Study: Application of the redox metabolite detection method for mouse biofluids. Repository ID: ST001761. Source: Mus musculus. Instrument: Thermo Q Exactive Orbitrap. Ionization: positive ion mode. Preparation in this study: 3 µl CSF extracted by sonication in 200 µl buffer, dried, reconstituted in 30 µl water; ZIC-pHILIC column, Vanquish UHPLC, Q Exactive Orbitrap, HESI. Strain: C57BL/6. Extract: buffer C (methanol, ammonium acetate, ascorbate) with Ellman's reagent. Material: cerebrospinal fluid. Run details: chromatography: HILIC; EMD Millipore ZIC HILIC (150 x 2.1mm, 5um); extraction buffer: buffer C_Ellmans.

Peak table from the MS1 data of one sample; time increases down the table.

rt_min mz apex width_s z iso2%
15.50 208.133 1.7e4 15 - -
15.50 400.856 1.7e4 30 - -
15.50 400.883 1.6e4 14 - -
15.52 145.170 3.9e4 299 - -
15.52 117.139 2.9e4 94 - -
15.52 126.128 1.6e4 23 - -
15.55 217.107 2.1e4 24 - -
15.55 326.146 1.7e4 21 - -
15.55 159.100 1.6e4 24 - -
15.57 126.066 2.2e4 109 - -
15.57 164.107 1.8e4 27 - -
15.57 480.233 1.7e4 21 - -
15.57 87.044 1.7e4 33 - -
15.60 129.066 2.1e4 53 - -
15.60 166.144 2.0e4 53 - -
15.60 223.096 1.8e4 29 - -
15.62 201.160 1.7e4 56 - -
15.62 174.112 1.7e4 45 - -
15.62 170.925 1.7e4 24 - -
15.62 262.165 1.7e4 8 - -
15.65 260.912 3.0e4 166 - -
15.65 251.070 2.3e4 104 - -
15.65 163.112 2.0e4 21 - -
15.67 422.338 1.9e4 12 - -
15.70 139.018 1.0e5 11 - -
15.70 305.268 2.2e4 26 - -
15.72 159.157 1.9e4 33 - -
15.75 129.102 2.4e4 69 - -
15.75 142.134 2.3e4 137 - -
15.75 189.148 1.9e4 36 - -
15.75 199.133 1.8e4 17 - -
15.77 156.102 3.0e4 142 - -
15.77 444.331 2.9e4 109 - -
15.77 488.300 2.9e4 38 - -
15.77 232.043 2.3e4 59 - -
15.77 137.071 2.1e4 14 - -
15.77 154.948 2.1e4 38 - -
15.77 144.102 2.0e4 35 - -
15.77 112.095 2.0e4 63 - -
15.77 417.238 1.9e4 27 - -
15.77 375.925 1.8e4 36 - -
15.80 146.165 3.7e4 74 - -
15.80 165.139 2.1e4 68 - -
15.80 173.117 2.0e4 44 - -
15.80 539.163 1.9e4 21 - -
15.80 156.077 1.8e4 47 - -
15.80 200.172 1.7e4 24 - -
15.80 405.299 1.7e4 26 - -
15.82 254.175 2.1e4 62 - -
15.82 177.112 2.0e4 89 - -
15.87 139.018 1.0e5 27 - -
15.87 121.101 1.7e4 20 - -
15.87 170.925 1.6e4 14 - -
15.90 125.038 3.1e4 36 - -
15.90 75.093 2.9e4 158 - -
15.90 180.102 2.5e4 68 - -
15.90 400.883 1.8e4 18 - -
15.92 109.101 3.2e4 157 - -
15.92 468.389 2.5e4 74 - -
15.92 285.200 2.2e4 35 - -
15.92 150.091 1.7e4 15 - -
15.92 152.107 1.6e4 9 - -
15.95 139.087 2.0e4 71 - -
15.95 292.908 1.7e4 14 - -
15.97 300.201 2.0e4 17 - -
15.97 453.902 1.7e4 9 - -
16.00 179.990 2.2e4 50 - -
16.00 360.362 2.0e4 11 - -
16.00 358.980 2.0e4 23 - -
16.00 171.959 1.8e4 24 - -
16.00 462.296 1.6e4 29 - -
16.02 74.098 4.3e4 17 - -
16.02 74.094 3.9e4 68 - -
16.02 87.092 3.5e4 142 - -
16.02 254.175 2.9e4 9 - -
16.02 294.206 2.8e4 15 - -
16.02 238.180 2.7e4 39 - -
16.02 449.366 2.7e4 50 - -
16.02 220.133 2.6e4 207 - -
16.02 394.352 2.5e4 41 - -
16.02 183.168 2.4e4 222 - -
16.02 460.268 2.3e4 39 - -
16.02 380.336 2.3e4 21 - -
16.02 327.077 2.2e4 50 - -
16.02 273.253 2.2e4 32 - -
16.02 472.339 2.1e4 23 - -
16.02 143.118 2.1e4 60 - -
16.02 362.209 2.0e4 8 - -
16.02 708.487 2.0e4 12 - -
16.02 193.159 1.9e4 50 - -
16.02 570.456 1.8e4 17 - -
16.02 133.101 1.6e4 21 - -
16.02 297.058 1.6e4 8 - -
16.05 230.175 2.4e4 189 - -
16.05 217.107 2.2e4 86 - -
16.05 154.123 1.8e4 18 - -
16.05 352.971 1.7e4 26 - -
16.05 539.163 1.7e4 8 - -
16.05 124.076 1.7e4 33 - -
16.07 685.201 2.9e4 196 - -
